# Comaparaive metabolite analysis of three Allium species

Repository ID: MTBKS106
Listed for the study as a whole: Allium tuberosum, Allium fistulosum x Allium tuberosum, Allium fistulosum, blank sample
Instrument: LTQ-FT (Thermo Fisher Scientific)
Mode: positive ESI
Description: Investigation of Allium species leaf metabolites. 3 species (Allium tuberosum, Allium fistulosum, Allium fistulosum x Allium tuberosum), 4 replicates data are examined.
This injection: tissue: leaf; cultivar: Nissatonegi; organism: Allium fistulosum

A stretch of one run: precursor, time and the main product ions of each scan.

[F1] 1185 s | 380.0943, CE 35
[
130.110;13
176.066;11
177.103;18
187.983;55
234.042;30
251.031;999
305.112;76
312.007;23
362.048;15
]

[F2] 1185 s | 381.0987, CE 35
[
177.016;21
187.992;36
189.007;48
233.974;19
235.071;30
251.090;615
252.049;999
304.936;19
306.010;95
363.146;31
]

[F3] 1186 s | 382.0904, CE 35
[
130.114;26
177.044;20
178.047;17
189.992;43
236.066;33
251.029;138
252.159;241
253.110;999
307.125;108
364.033;21
]

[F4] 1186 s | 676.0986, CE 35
[
202.112;35
219.191;73
232.068;11
245.038;16
273.125;16
307.088;69
330.151;16
348.046;999
396.923;124
596.034;11
]

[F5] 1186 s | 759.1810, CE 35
[
251.175;146
281.053;46
287.224;14
305.046;33
340.943;20
363.271;17
380.056;999
616.879;13
740.495;26
749.815;29
]

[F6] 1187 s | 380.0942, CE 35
[
130.125;12
148.142;13
176.035;10
177.132;22
188.035;47
234.167;21
251.062;999
305.025;91
312.036;24
362.090;15
]

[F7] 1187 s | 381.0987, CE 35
[
177.127;28
188.056;36
189.098;34
234.022;30
235.066;26
251.043;538
252.033;999
304.987;31
306.035;116
363.085;40
]

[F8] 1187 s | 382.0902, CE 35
[
130.141;24
177.019;21
189.984;60
236.117;19
250.993;125
252.210;282
253.039;999
306.189;21
307.072;89
313.938;25
]

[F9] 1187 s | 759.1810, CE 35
[
250.966;209
281.039;73
305.115;31
380.115;999
428.991;13
434.372;19
564.092;12
629.173;25
732.811;26
746.474;17
]

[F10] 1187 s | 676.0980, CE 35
[
202.148;24
219.062;93
232.086;11
245.013;11
273.087;18
307.149;55
330.120;22
348.151;999
396.973;95
547.150;10
]

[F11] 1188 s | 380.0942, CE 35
[
130.108;16
148.025;11
176.114;13
177.020;24
188.087;51
233.835;27
251.032;999
305.073;86
312.109;23
362.085;18
]

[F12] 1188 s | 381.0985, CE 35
[
177.144;28
188.015;53
189.043;51
233.908;24
235.003;23
251.097;602
252.059;999
305.028;27
305.997;137
363.206;27
]

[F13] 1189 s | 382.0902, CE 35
[
130.090;20
190.116;51
236.078;28
251.010;166
252.221;322
253.005;999
306.167;23
307.018;101
314.019;28
364.089;26
]

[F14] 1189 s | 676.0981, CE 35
[
202.143;38
219.149;81
245.120;12
273.148;39
307.142;49
330.125;13
348.074;999
396.076;12
397.026;98
618.002;11
]

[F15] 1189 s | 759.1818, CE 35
[
251.116;141
281.106;48
282.130;93
341.154;71
380.102;999
430.103;48
502.791;76
503.574;42
629.330;37
735.204;39
]

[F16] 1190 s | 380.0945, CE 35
[
130.158;15
176.176;10
177.099;20
187.992;52
233.960;28
251.018;999
305.116;79
312.041;34
362.001;22
]

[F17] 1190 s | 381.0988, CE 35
[
177.076;39
187.973;36
189.106;36
235.112;27
251.099;623
252.059;999
305.042;25
306.070;122
313.063;42
362.965;33
]

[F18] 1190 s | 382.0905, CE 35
[
130.060;22
177.158;23
190.110;57
236.024;35
251.048;132
252.207;206
253.056;999
307.107;105
314.063;36
364.001;22
]

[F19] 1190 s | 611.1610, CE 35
[
195.145;49
287.088;374
397.263;135
398.259;342
399.231;49
437.219;33
448.347;223
449.152;999
450.341;61
578.271;97
]

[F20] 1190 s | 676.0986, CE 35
[
202.131;30
219.110;72
245.008;11
273.191;21
307.080;47
330.149;17
348.052;999
396.872;132
595.994;13
]

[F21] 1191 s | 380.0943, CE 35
[
130.085;14
176.059;11
177.000;14
188.052;51
233.958;23
251.007;999
287.154;12
305.113;86
312.017;38
361.998;14
]

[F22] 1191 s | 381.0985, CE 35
[
177.132;25
188.021;37
189.053;37
234.917;28
251.039;594
252.013;999
305.117;36
306.125;108
313.009;70
363.024;41
]

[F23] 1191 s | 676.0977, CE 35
[
202.113;21
219.126;92
245.192;10
273.057;26
307.051;41
330.184;18
348.080;999
396.890;92
596.073;12
]

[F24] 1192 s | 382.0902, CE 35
[
130.118;18
190.091;51
235.980;26
251.086;157
252.175;276
253.029;999
306.156;21
307.105;92
313.966;70
363.910;30
]

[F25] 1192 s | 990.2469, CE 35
[
297.046;376
647.431;957
729.599;342
804.095;438
827.093;999
827.856;560
857.439;716
864.114;508
941.428;821
971.721;683
]

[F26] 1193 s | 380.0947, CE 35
[
130.166;17
176.134;10
177.109;23
188.013;49
233.811;31
250.992;999
305.058;90
311.936;84
362.066;15
]

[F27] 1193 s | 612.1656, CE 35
[
287.089;315
288.166;158
366.453;61
397.175;187
398.245;316
399.344;456
448.151;107
449.169;611
450.258;999
579.228;157
]

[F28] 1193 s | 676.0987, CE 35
[
202.176;24
219.180;74
245.084;13
273.119;22
306.998;45
330.160;20
348.159;999
396.833;108
595.888;11
]

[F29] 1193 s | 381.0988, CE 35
[
177.063;27
188.028;46
188.962;50
233.912;42
251.043;791
252.063;999
305.055;34
306.052;131
312.000;33
312.932;118
]

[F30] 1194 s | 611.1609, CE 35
[
195.042;16
287.115;374
366.243;13
397.345;36
398.308;90
437.189;10
449.048;999
450.236;16
578.270;33
]

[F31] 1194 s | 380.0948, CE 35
[
130.157;15
175.987;12
177.043;24
188.086;58
234.052;33
251.033;999
305.009;96
311.912;135
362.055;18
]

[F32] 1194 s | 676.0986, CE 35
[
202.110;29
219.083;86
273.145;24
289.034;10
307.064;40
330.114;20
348.131;999
396.431;41
397.098;74
596.144;11
]

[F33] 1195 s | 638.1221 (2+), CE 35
[
287.141;216
449.109;549
490.992;118
502.956;126
610.826;191
664.970;999
826.770;76
950.093;129
950.841;251
1112.875;117
]

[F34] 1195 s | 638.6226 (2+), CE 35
[
287.136;187
449.028;521
491.126;114
503.042;136
610.822;204
665.055;999
666.144;201
826.928;74
950.866;273
1112.761;69
]

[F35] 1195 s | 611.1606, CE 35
[
195.058;14
287.089;380
366.280;11
397.253;48
398.247;106
399.262;17
437.202;16
449.045;999
450.210;14
578.273;38
]

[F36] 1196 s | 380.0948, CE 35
[
130.134;14
177.125;24
188.078;50
233.221;12
234.044;27
251.032;999
304.956;83
311.941;230
362.077;16
]

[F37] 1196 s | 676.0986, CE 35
[
202.135;18
219.170;75
245.223;14
273.185;20
307.145;34
330.069;13
348.196;999
396.400;25
397.044;85
]

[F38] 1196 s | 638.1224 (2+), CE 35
[
287.030;200
449.072;579
491.046;100
503.078;127
610.900;201
664.958;999
827.080;70
950.071;111
950.855;269
1112.988;124
]

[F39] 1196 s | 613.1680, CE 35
[
287.115;246
288.181;249
289.219;239
398.310;77
399.343;110
400.345;98
448.190;206
449.232;245
450.247;497
451.139;999
]

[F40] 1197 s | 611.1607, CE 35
[
195.086;14
287.180;355
366.193;23
369.291;15
397.267;68
398.302;128
437.269;17
449.066;999
450.211;23
578.305;45
]

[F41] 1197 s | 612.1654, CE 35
[
287.094;225
288.242;137
397.237;202
398.296;434
399.230;556
448.531;191
449.284;598
450.216;999
451.404;85
579.382;219
]

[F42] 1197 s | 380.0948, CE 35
[
148.141;11
177.071;23
188.082;51
234.003;23
251.011;999
305.103;88
311.965;314
362.062;15
]

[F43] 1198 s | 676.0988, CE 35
[
202.021;18
219.039;89
245.178;11
273.113;23
307.021;54
330.165;15
348.101;999
396.445;18
397.078;98
596.041;14
]

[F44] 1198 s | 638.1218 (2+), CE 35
[
287.178;205
449.074;604
491.071;225
503.119;123
610.815;250
664.263;106
665.085;999
950.026;90
950.848;281
1112.915;153
]

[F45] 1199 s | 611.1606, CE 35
[
195.160;44
287.147;403
397.244;115
398.233;251
399.297;39
437.177;40
448.342;185
449.103;999
450.322;46
578.296;104
]

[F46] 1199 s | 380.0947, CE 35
[
130.038;14
177.147;24
188.122;59
233.893;20
251.026;999
305.074;83
311.938;411
362.109;21
]

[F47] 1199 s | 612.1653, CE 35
[
287.105;509
288.152;108
397.359;237
398.318;464
399.262;539
438.282;121
448.338;147
449.163;958
450.277;999
579.358;266
]

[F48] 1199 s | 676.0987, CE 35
[
202.123;21
219.165;81
245.042;15
273.023;21
307.040;49
330.044;25
348.069;999
396.917;140
]

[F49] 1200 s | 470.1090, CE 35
[
211.089;28
251.108;17
322.967;22
340.095;63
348.097;11
380.160;94
451.970;999
]

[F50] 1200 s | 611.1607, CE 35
[
195.105;93
287.104;324
366.329;69
397.270;178
398.283;475
399.351;52
448.432;313
449.188;999
450.338;71
578.308;133
]

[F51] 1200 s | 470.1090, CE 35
[
211.116;23
251.131;17
323.012;25
340.149;60
380.162;90
452.004;999
]

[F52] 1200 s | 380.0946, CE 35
[
130.096;15
176.111;13
177.036;24
188.079;36
233.962;37
251.059;999
305.005;102
311.996;524
362.116;14
]

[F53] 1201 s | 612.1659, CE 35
[
287.125;220
288.192;91
397.315;289
398.299;417
399.322;554
438.171;114
448.322;150
449.208;815
450.202;999
579.263;261
]

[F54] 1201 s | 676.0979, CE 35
[
202.126;22
219.137;108
245.111;17
273.172;21
289.117;14
307.021;64
330.246;21
348.099;999
396.319;27
397.022;129
]

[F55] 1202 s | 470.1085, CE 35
[
211.068;22
322.980;21
340.125;47
380.114;63
452.027;999
]

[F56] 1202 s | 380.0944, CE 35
[
130.031;20
176.005;16
177.061;21
188.102;49
210.913;12
233.930;23
251.008;999
305.008;96
311.952;692
361.991;21
]

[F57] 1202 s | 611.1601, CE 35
[
287.187;164
366.226;88
397.262;330
398.277;744
399.335;100
437.275;96
448.298;347
449.225;999
450.240;135
578.224;222
]

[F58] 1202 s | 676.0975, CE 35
[
202.067;33
219.083;90
288.938;15
307.164;64
330.074;26
348.199;999
396.411;31
397.104;133
525.133;15
596.051;16
]

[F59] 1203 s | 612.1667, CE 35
[
287.107;325
397.218;304
398.249;579
399.231;823
438.185;122
448.476;275
449.195;944
450.204;999
483.162;100
579.199;393
]

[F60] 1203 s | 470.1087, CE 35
[
211.089;21
323.016;20
340.067;49
380.083;40
451.994;999
]

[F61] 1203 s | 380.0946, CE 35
[
130.173;13
147.948;14
176.107;16
177.076;19
188.078;50
234.079;27
251.137;999
305.062;83
311.935;767
361.975;21
]

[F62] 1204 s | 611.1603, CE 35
[
195.129;117
287.113;108
397.251;352
398.243;825
399.221;127
437.178;111
448.331;410
449.193;999
450.220;145
578.219;311
]

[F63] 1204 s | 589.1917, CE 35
[
311.212;326
323.225;410
335.270;95
347.135;88
401.093;127
505.234;96
523.107;209
541.105;211
559.050;999
575.043;124
]

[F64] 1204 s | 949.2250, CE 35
[
463.175;761
504.209;530
598.113;397
712.349;435
742.487;656
754.456;568
774.439;511
782.859;432
875.742;734
888.115;999
]

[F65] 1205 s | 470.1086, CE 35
[
210.947;23
322.922;23
340.037;55
380.126;29
452.002;999
]

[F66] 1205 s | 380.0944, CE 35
[
177.156;23
188.043;45
217.105;15
234.096;24
251.081;966
305.114;90
311.974;999
362.030;22
]

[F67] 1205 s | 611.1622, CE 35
[
195.117;165
366.211;110
397.219;437
398.220;988
399.178;129
437.196;129
448.262;500
449.216;999
450.254;158
578.265;355
]

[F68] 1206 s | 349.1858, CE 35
[
220.079;352
302.921;329
304.880;481
306.007;335
322.059;812
330.352;728
331.226;936
332.895;396
333.953;999
339.762;453
]

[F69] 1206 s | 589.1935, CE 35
[
311.196;433
323.169;390
335.122;104
401.249;159
523.100;251
541.162;242
558.509;240
559.134;999
570.995;128
575.134;228
]

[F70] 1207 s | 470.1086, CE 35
[
211.103;30
322.997;20
340.100;52
380.194;25
451.978;999
]

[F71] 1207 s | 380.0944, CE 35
[
130.069;12
177.045;23
188.074;37
217.213;15
234.034;18
251.018;808
305.075;68
311.903;999
362.109;25
]

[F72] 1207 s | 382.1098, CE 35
[
130.035;51
150.133;14
177.174;36
236.046;91
251.078;11
253.002;999
307.091;101
313.956;65
364.058;13
]

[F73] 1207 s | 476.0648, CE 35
[
346.859;23
413.049;999
]

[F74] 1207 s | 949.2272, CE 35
[
599.647;524
719.633;999
784.550;663
786.264;411
833.939;472
837.381;441
838.137;431
840.846;477
919.013;725
919.647;684
]

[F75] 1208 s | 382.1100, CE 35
[
130.047;56
177.089;42
235.902;108
253.026;999
289.135;11
306.991;97
314.071;21
364.148;18
]

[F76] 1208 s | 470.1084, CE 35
[
211.104;24
323.012;24
340.057;50
380.090;30
451.970;999
]

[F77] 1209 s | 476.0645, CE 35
[
346.944;16
413.018;999
]

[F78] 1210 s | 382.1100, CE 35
[
130.101;46
150.091;13
177.044;48
235.967;86
253.017;999
289.080;13
307.098;103
314.008;15
364.004;17
]

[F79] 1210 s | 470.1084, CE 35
[
211.044;30
323.110;17
340.058;63
380.133;19
451.969;999
]

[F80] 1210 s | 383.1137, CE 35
[
130.049;61
131.090;37
177.049;47
235.896;95
237.049;110
252.994;699
254.010;999
307.106;52
308.056;131
365.156;34
]

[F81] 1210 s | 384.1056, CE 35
[
130.035;67
177.164;28
179.062;28
237.231;36
238.057;91
252.995;149
254.165;250
255.042;999
309.157;108
366.078;29
]

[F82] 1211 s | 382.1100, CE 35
[
130.049;53
150.107;18
177.045;37
235.919;114
253.001;999
306.977;104
314.035;12
364.039;16
]

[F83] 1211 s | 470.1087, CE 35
[
210.993;28
322.875;23
340.070;59
380.152;19
452.004;999
]

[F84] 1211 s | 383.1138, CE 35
[
130.057;60
131.096;37
177.008;36
178.086;30
235.938;83
236.908;92
253.075;584
254.155;999
308.067;137
365.121;30
]

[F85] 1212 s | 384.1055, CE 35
[
130.148;70
177.180;24
237.174;39
238.041;101
253.059;151
254.184;278
255.020;999
308.091;23
309.121;120
366.026;27
]

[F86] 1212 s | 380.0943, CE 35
[
188.064;33
217.199;15
234.038;16
251.037;602
305.083;56
311.928;999
362.120;16
]

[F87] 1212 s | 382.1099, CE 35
[
130.137;58
177.145;39
235.909;103
253.021;999
289.053;13
306.940;95
364.139;17
]

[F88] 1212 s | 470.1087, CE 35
[
211.042;38
322.994;25
340.067;65
380.160;18
451.962;999
]

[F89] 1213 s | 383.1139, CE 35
[
130.075;71
131.150;34
177.135;33
235.995;74
236.983;84
253.016;680
254.011;999
307.158;53
308.155;135
364.977;24
]

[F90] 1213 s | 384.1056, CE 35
[
130.101;57
177.102;32
179.113;25
238.109;76
253.068;174
254.194;297
255.046;999
308.295;36
309.141;103
366.071;37
]

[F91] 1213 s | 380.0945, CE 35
[
177.129;12
188.147;25
234.058;12
251.050;485
305.118;51
312.009;999
362.128;14
]

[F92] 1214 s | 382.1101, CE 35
[
130.130;59
150.131;14
177.068;43
235.858;93
253.048;999
306.986;103
364.074;19
]

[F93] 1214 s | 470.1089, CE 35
[
210.982;34
322.844;23
340.055;59
380.159;18
451.963;999
]

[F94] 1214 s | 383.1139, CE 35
[
130.094;58
131.117;27
177.141;33
235.891;77
236.967;93
253.012;566
253.996;999
306.977;40
308.064;122
365.199;34
]

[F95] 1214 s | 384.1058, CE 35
[
130.114;64
177.104;26
179.139;22
235.920;20
237.056;21
237.911;111
253.076;163
254.145;198
255.054;999
309.110;120
]

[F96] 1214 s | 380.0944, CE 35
[
176.114;11
177.131;13
188.056;27
217.107;12
233.957;12
251.022;473
304.971;43
310.853;16
311.938;999
]

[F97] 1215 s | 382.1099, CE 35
[
130.133;65
150.031;12
177.146;40
235.979;101
253.035;999
289.186;10
306.970;92
314.110;11
364.074;18
]

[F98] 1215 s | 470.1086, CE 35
[
211.070;24
322.973;22
340.054;62
451.975;999
]

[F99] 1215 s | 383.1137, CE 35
[
130.089;63
131.148;31
177.080;34
236.074;75
237.037;124
253.037;609
254.065;999
307.086;31
308.117;118
365.242;42
]

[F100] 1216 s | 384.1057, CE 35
[
130.037;62
177.131;22
237.153;25
237.976;108
252.980;140
254.208;269
255.030;999
308.117;20
309.071;110
365.945;25
]
